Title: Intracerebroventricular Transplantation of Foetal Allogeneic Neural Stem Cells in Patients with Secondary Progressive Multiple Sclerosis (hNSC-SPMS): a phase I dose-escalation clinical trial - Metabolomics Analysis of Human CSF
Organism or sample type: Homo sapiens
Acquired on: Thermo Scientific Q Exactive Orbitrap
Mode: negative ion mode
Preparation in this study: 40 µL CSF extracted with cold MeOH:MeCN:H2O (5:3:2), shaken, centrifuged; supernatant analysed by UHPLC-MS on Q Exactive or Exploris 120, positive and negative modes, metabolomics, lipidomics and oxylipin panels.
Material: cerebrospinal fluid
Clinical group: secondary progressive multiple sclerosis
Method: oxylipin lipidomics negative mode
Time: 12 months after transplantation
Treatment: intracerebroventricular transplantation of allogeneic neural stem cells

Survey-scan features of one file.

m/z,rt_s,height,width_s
357.0138,204,1.8e5,3
530.0431,204,1.7e5,3
164.9265,204,1.7e5,100
307.0469,204,1.5e5,3
225.7568,204,1.5e5,2
284.0852,204,1.5e5,4
173.1175,204,1.4e5,5
222.3173,204,1.3e5,3
375.0241,204,1.3e5,6
145.0493,204,1.2e5,3
192.9804,204,1.2e5,3
150.0078,204,3.0e5,4
224.6715,204,2.9e5,3
239.6704,204,2.2e5,3
221.0483,204,2.0e5,2
159.9746,204,1.4e5,5
240.6661,204,1.1e5,2
381.9665,204,1.5e5,5
411.2388,204,1.5e5,3
203.0596,204,1.5e5,67
125.0347,204,7.1e4,4
206.9961,205,2.6e5,3
351.0346,205,2.0e5,3
150.9876,205,1.2e5,3
158.9776,205,1.2e5,160
608.0374,205,1.2e5,2
135.0471,205,1.1e5,3
510.1192,205,2.1e5,10
150.0662,205,1.1e5,5
327.0342,205,9.2e4,2
101.9323,205,9.0e4,5
126.0548,205,7.6e4,59
240.4473,205,2.0e5,3
373.9532,205,2.0e5,9
308.0342,205,1.1e5,2
353.0131,205,8.9e4,2
331.9541,205,1.1e5,2
127.0501,205,8.9e4,62
112.0390,205,7.5e4,2
433.9646,206,8.5e4,3
156.8937,206,7.6e4,3
134.8935,206,6.8e4,20
355.9870,206,6.2e4,3
161.0446,206,5.7e4,5
464.2373,206,4.7e4,4
447.0820,206,4.3e4,4
171.0653,206,3.9e4,2
143.0702,206,8.0e4,34
128.0341,206,6.2e4,24
102.9319,206,5.6e4,1
171.0190,206,5.6e4,2
328.9558,206,4.4e4,3
123.0551,207,1.0e5,24
382.0025,207,9.2e4,5
465.1100,207,7.5e4,39
121.0394,207,6.5e4,20
309.0316,207,6.1e4,2
123.9008,207,5.9e4,3
430.0061,207,5.9e4,2
381.9869,207,3.4e4,4
141.0658,207,5.2e4,31
164.8945,207,4.8e4,24
199.0972,207,4.8e4,7
302.9850,207,4.4e4,3
353.0489,207,3.5e4,4
112.9979,207,3.3e4,2
180.9227,207,2.6e4,14
137.0708,207,7.1e4,25
265.1426,207,5.7e4,2
151.0865,207,3.9e4,3
134.8639,207,3.6e4,7
114.9328,208,8.1e4,24
217.1116,208,4.5e4,4
132.0555,208,3.4e4,21
245.9467,208,3.3e4,12
147.9565,208,2.5e4,2
129.0545,208,1.4e5,50
201.0376,208,6.9e4,25
133.0395,208,4.5e4,7
124.0504,208,4.2e4,13
127.0865,208,3.9e4,24
165.0659,208,3.2e4,8
318.0373,208,3.0e4,3
243.1602,208,2.1e5,6
494.1099,208,8.4e4,3
199.9404,208,5.9e4,15
193.9258,208,4.9e4,18
216.1233,208,3.7e4,3
127.0752,208,2.6e4,5
129.0181,208,2.3e4,26
190.0976,208,2.1e4,2
148.9379,208,2.0e4,6
346.0541,209,9.8e4,2
156.8938,209,6.9e4,22
153.1023,209,3.4e4,10
183.1132,209,2.5e4,18
162.8924,209,1.1e5,26
242.9427,209,6.8e4,9
500.0903,209,4.7e4,24
279.9081,209,3.6e4,12
136.8934,209,3.0e4,19
160.9977,209,2.9e4,2
572.1120,209,2.9e4,16
164.9561,209,2.6e4,19
226.9970,209,2.6e4,6
156.9982,209,2.5e4,23
130.0578,209,2.1e4,3
187.0968,209,1.3e5,8
158.8921,209,4.8e4,24
155.0703,209,2.6e4,10
187.1332,210,1.1e5,10
113.0231,210,2.9e4,8
206.9722,210,2.7e4,9
132.0442,210,2.4e4,7
374.0450,210,7.5e4,2
148.9176,210,3.2e4,16
356.2442,210,3.1e4,2
197.1174,210,2.7e4,11
745.1388,210,2.6e4,25
161.9611,210,2.5e4,17
212.1287,210,2.2e4,21
340.9837,210,2.2e4,5
247.1698,210,5.8e4,3
431.1232,210,2.8e4,31
270.2075,211,1.1e5,2
118.9255,211,6.2e4,7
151.0502,211,3.8e4,36
111.0074,211,2.8e4,19
191.9462,211,2.7e4,12
299.1861,211,2.1e4,7
171.0266,211,8.3e4,58
283.1918,211,5.8e4,6
161.8931,211,4.8e4,24
127.0386,211,3.1e4,2
190.9277,211,2.7e4,18
144.0444,211,2.7e4,14
195.1134,211,2.1e4,30
232.9878,211,2.0e4,15
114.0184,211,2.0e4,29
157.0972,211,3.7e4,45
144.9223,211,3.1e4,15
253.1438,211,2.0e4,3
178.9768,212,6.9e4,13
224.1655,212,6.2e4,2
134.0460,212,3.8e4,12
209.1174,212,2.6e4,6
225.1494,212,2.6e4,6
200.8581,212,2.4e4,19
136.0393,212,2.3e4,7
194.0485,212,2.2e4,18
223.3755,212,3.1e5,3
222.6833,212,1.9e5,3
238.6770,212,8.0e4,3
147.9201,212,5.3e4,19
127.0136,212,2.5e4,22
234.9114,213,2.1e4,7
289.9368,213,1.4e5,19
376.0244,213,2.8e4,3
249.9781,214,1.6e5,16
303.9887,214,1.1e5,22
431.2644,214,3.2e4,2
329.1969,214,2.1e4,2
180.9725,214,7.8e4,19
235.9258,214,4.5e4,14
227.1283,214,4.2e4,10
103.9189,214,2.7e4,17
515.1214,214,1.2e5,2
459.2026,214,9.2e4,2
571.1114,214,7.2e4,18
191.1072,214,5.7e4,4
134.0348,214,3.9e4,32
223.1193,214,3.5e4,12
501.0878,214,2.1e4,16
257.1395,214,2.1e4,26
309.1705,215,2.8e4,2
167.1432,215,2.3e4,6
351.0344,215,1.9e5,3
211.1332,215,5.3e4,6
235.9439,215,4.0e4,12
292.9950,215,3.7e4,4
253.9548,215,2.7e4,10
114.9349,215,2.4e4,12
239.9031,215,2.3e4,11
107.0237,215,2.1e4,12
208.9758,215,2.6e4,4
316.0573,215,2.3e4,4
222.9374,215,2.1e4,2
315.0580,216,1.2e5,4
229.1802,216,4.4e4,3
209.1541,216,2.9e4,4
285.9424,216,2.0e4,13
361.0634,216,5.0e4,4
405.0897,216,2.7e4,4
243.0177,216,2.7e4,2
601.3232,217,6.8e4,3
339.9191,217,2.2e4,13
221.0817,217,2.3e5,6
222.6788,217,1.8e5,4
325.2496,217,5.7e4,3
223.3800,217,4.9e4,4
289.0692,217,3.9e4,6
223.6769,217,2.8e4,5
427.0321,217,3.1e4,2
223.1335,217,2.8e4,2
445.2961,218,3.2e5,3
419.0509,218,4.6e4,4
329.1760,218,4.3e4,2
513.2835,218,4.0e4,2
449.1505,218,4.4e4,2
372.2390,219,2.3e4,2
167.0192,219,1.6e5,3
209.0666,219,1.1e5,3
118.9256,219,4.9e4,5
150.0118,219,4.6e4,3
127.0388,219,3.1e4,21
505.2083,219,3.1e4,2
225.1128,219,6.8e4,2
286.0649,219,5.9e4,2
287.0619,219,4.6e4,3
150.9878,219,4.0e4,4
168.0188,219,2.0e4,2
239.1285,220,2.0e5,3
307.1167,220,3.8e4,2
339.1816,220,3.3e4,2
226.9868,220,2.9e4,9
251.1288,220,2.5e4,2
401.2542,220,2.4e4,4
199.1332,220,9.1e4,35
146.0812,220,2.0e4,20
269.1312,220,4.2e4,5
108.0441,221,3.2e4,46
451.0226,221,4.3e4,2
255.1348,221,2.1e4,28
448.3070,222,5.4e4,2
343.2126,222,2.5e4,4
501.2047,222,5.3e4,7
267.1605,222,3.1e4,11
297.2070,222,2.0e4,5
144.0655,223,2.9e4,33
223.1699,223,2.6e4,13
155.0452,223,2.1e4,5
201.1128,223,4.4e4,30
179.0817,223,2.2e4,29
329.2335,223,1.9e5,3
309.1709,223,9.8e4,2
411.1582,223,5.5e4,49
315.1369,223,5.5e4,2
249.1531,223,2.2e4,14
397.2207,223,2.0e4,3
301.0232,224,3.0e5,2
367.0293,224,2.3e5,2
283.1106,224,1.7e5,3
558.1193,224,1.4e5,3
227.1649,224,1.3e5,7
503.2289,224,1.1e5,2
282.9948,224,9.6e4,3
345.2282,224,8.4e4,2
421.0846,224,7.6e4,2
573.3645,224,5.9e4,3
453.1416,224,5.6e4,2
323.2206,224,4.6e4,3
279.1274,224,3.9e4,2
669.4380,224,3.9e4,2
302.0229,224,3.3e4,2
253.1442,224,2.9e4,13
517.2441,224,2.9e4,2
554.1248,224,2.1e4,1
241.1192,224,2.1e4,22
302.9850,224,2.0e4,6
357.0140,224,2.2e5,3
315.0580,224,1.8e5,2
241.0024,224,1.1e5,2
259.0130,224,8.3e4,2
301.0058,224,8.0e4,6
243.0179,224,6.1e4,2
208.9755,224,4.6e4,2
284.9744,224,4.6e4,2
159.9780,224,4.5e4,54
361.0634,224,4.1e4,3
182.0816,224,3.8e4,24
626.1071,224,3.1e4,3
316.0573,224,3.0e4,3
318.0367,224,2.5e4,4
170.0814,224,2.2e4,19
559.0881,224,2.1e4,1
243.1238,224,2.0e4,26
522.0834,224,2.0e4,20
236.1052,224,2.1e5,2
221.1544,224,1.6e5,2
223.3756,224,1.2e5,4
351.0345,224,1.2e5,4
361.1633,224,1.0e5,2
239.4453,224,6.5e4,4
405.0893,224,4.9e4,2
309.0836,224,4.7e4,4
225.3598,224,3.6e4,1
311.0629,224,3.2e4,4
423.1926,224,2.8e4,45
204.9399,224,2.4e4,14
351.1346,224,2.1e4,1
222.6828,225,8.4e4,3
238.6764,225,4.3e4,3
220.1465,225,3.4e4,2
431.2289,225,2.9e4,3
209.1541,225,2.0e4,8
431.2649,225,3.6e4,2
263.1650,225,2.5e4,2
705.3286,226,2.7e5,2
467.2649,226,7.0e4,2
695.2996,226,3.7e4,2
201.9404,226,2.1e4,19
257.1757,226,2.1e5,2
237.0437,226,5.7e4,4
253.0751,226,3.8e4,3
279.1586,226,3.3e4,4
445.2961,227,7.7e4,2
315.1812,227,3.5e4,7
393.2283,227,2.8e4,2
158.0813,227,2.3e4,34
295.1549,227,2.2e4,2
343.2126,228,7.7e4,3
431.2189,228,3.9e4,2
341.2335,228,2.8e4,6
223.3759,228,1.1e5,5
239.4457,228,6.3e4,5
281.1758,228,2.3e4,3
211.0607,229,3.5e4,2
439.1528,229,3.4e4,15
327.1640,229,3.1e4,2
285.1344,229,1.5e5,3
249.1129,229,2.1e4,17
411.2388,229,2.5e4,2
372.2390,229,2.2e4,3
377.0211,230,4.9e4,3
761.3552,230,2.6e4,6
425.0535,230,8.8e4,1
376.0244,230,7.2e4,3
315.2541,230,2.9e4,6
291.0161,230,2.4e4,2
299.1864,230,2.3e4,12
221.1181,230,2.1e4,23
243.1965,230,1.1e5,3
449.0434,230,5.3e4,2
365.0346,230,4.9e4,2
157.1224,230,3.3e4,3
386.9524,230,2.4e4,3
300.0436,230,2.2e4,2
195.0144,231,2.5e5,2
168.0188,231,2.4e5,2
431.0328,231,2.3e5,2
209.0666,231,2.1e5,3
103.0387,231,1.9e5,52
150.9878,231,1.8e5,3
483.9983,231,1.4e5,3
224.0321,231,1.2e5,2
275.0365,231,1.0e5,3
137.0264,231,9.3e4,2
285.5680,231,9.0e4,2
384.9499,231,6.5e4,3
384.9903,231,6.0e4,3
381.9503,231,5.3e4,3
387.9884,231,5.3e4,2
391.0730,231,5.0e4,3
329.0915,231,4.9e4,2
277.0334,231,4.7e4,2
378.9513,231,4.3e4,2
284.5677,231,4.2e4,1
353.0408,231,3.9e4,3
495.2999,231,3.5e4,2
624.0498,231,3.4e4,3
256.2360,231,3.0e4,34
213.0252,231,2.9e4,3
380.9492,231,2.6e4,3
168.9985,231,2.3e4,2
333.1381,231,2.8e5,2
211.0459,231,5.2e4,3
382.9492,231,4.7e4,3
495.2638,231,3.5e4,2
383.9500,231,2.3e4,3
152.9671,231,2.3e4,3
323.1842,232,4.1e4,3
243.0179,232,3.4e4,4
327.2177,232,2.7e4,17
316.0570,232,2.6e5,2
267.1240,232,2.3e5,2
317.0543,232,1.8e5,2
351.0346,232,8.4e4,3
201.1491,232,5.4e4,5
289.1060,232,3.2e4,2
253.1810,232,2.6e4,6
318.0538,232,2.3e4,2
447.0644,232,1.7e5,6
223.1335,232,3.8e4,2
501.0518,232,3.7e4,5
433.2809,232,2.1e4,2
241.1444,233,9.5e4,6
273.1709,233,5.2e4,3
405.0894,233,2.0e4,3
387.2866,233,1.5e5,2
197.1540,233,4.0e4,4
